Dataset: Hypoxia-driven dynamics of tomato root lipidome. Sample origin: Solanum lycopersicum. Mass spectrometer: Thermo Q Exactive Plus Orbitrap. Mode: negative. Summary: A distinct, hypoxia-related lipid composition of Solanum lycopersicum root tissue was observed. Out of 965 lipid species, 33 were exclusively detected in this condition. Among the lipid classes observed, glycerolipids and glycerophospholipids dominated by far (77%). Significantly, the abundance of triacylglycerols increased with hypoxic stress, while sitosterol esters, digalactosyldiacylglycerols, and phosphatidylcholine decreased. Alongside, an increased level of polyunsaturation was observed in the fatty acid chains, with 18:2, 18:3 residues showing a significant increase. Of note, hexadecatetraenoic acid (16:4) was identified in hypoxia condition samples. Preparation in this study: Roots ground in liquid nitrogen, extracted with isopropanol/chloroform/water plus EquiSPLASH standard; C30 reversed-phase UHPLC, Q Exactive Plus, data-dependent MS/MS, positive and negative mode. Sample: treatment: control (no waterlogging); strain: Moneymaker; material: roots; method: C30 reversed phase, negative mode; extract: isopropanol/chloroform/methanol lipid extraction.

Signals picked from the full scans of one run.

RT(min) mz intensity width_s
3.55 305.897 8.1e4 25
3.55 124.893 6.4e4 13
3.58 219.186 5.7e5 17
3.58 145.926 3.2e5 331
3.58 339.233 2.3e5 19
3.58 219.209 1.1e5 16
3.58 713.397 1.0e5 13
3.58 558.362 9.1e4 22
3.58 323.885 7.0e4 11
3.58 306.907 6.3e4 16
3.61 216.853 5.6e5 453
3.61 342.855 4.5e5 17
3.61 341.857 4.2e5 19
3.61 580.362 1.1e5 14
3.61 491.784 1.0e5 13
3.61 307.905 8.9e4 21
3.61 157.086 8.8e4 17
3.61 204.151 8.0e4 17
3.61 139.907 6.3e4 21
3.63 219.281 4.8e5 11
3.63 320.079 3.1e5 8
3.63 340.860 1.9e5 19
3.63 148.938 1.6e5 126
3.63 183.897 1.4e5 14
3.63 219.158 1.0e5 21
3.63 490.786 9.3e4 17
3.63 162.930 9.0e4 36
3.63 219.143 8.9e4 17
3.63 260.916 8.6e4 17
3.63 130.050 6.1e4 25
3.66 163.896 3.0e5 25
3.66 234.820 1.7e5 25
3.66 190.928 1.6e5 143
3.66 219.192 1.1e5 17
3.66 718.431 1.1e5 29
3.66 314.766 1.0e5 11
3.66 177.091 9.2e4 14
3.66 513.310 7.6e4 22
3.66 630.378 6.4e4 13
3.66 324.795 6.3e4 13
